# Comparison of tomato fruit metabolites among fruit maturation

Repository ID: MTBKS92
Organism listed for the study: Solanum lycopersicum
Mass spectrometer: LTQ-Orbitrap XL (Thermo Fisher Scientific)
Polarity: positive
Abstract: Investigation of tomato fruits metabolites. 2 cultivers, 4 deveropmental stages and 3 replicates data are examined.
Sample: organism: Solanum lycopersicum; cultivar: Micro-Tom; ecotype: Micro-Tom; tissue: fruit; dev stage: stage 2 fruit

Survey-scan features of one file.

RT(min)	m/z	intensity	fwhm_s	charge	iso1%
23.93	442.280	8.3e4	13	1	23
23.93	235.185	6.1e4	11	-	-
23.96	592.315	7.8e4	11	-	-
23.96	1043.368	5.1e4	8	-	-
23.96	700.260	4.9e4	11	-	-
23.96	611.161	4.4e4	15	-	-
23.96	199.192	3.9e4	13	-	-
23.99	201.008	1.6e5	262	-	-
23.99	342.134	8.0e4	13	-	-
23.99	533.283	6.3e4	49	-	-
23.99	742.437	6.0e4	9	1	36
23.99	869.453	5.6e4	11	1	48
23.99	1048.533	4.7e4	51	-	-
23.99	913.259	4.2e4	13	-	-
24.03	1360.639	2.2e5	11	1	67
24.03	904.490	2.1e5	9	1	51
24.03	689.336	2.0e5	11	2	50
24.03	1118.723	1.8e5	150	-	-
24.03	575.358	9.5e4	9	1	39
24.03	413.305	5.6e4	9	-	-
24.03	614.328	5.4e4	11	2	56
24.06	534.291	2.8e5	13	2	61
24.06	147.031	8.8e4	232	-	-
24.06	432.347	7.5e4	11	-	-
24.06	819.415	6.6e4	160	-	-
24.06	1120.729	4.7e4	128	-	-
24.06	392.288	4.7e4	152	-	-
24.06	116.728	4.3e4	9	-	-
24.08	331.205	5.0e4	13	-	-
24.12	658.336	1.1e5	11	2	63
24.12	842.490	6.1e4	11	-	-
24.15	818.914	1.3e5	463	-	-
24.15	167.013	5.7e4	148	-	-
24.18	682.838	2.0e5	11	2	70
24.18	599.322	4.7e4	11	2	61
24.21	891.495	2.8e5	13	1	48
24.21	729.442	1.6e5	11	1	41
24.21	1366.676	5.1e4	11	-	-
24.24	952.511	1.8e5	11	1	44
24.24	688.838	8.1e4	20	-	-
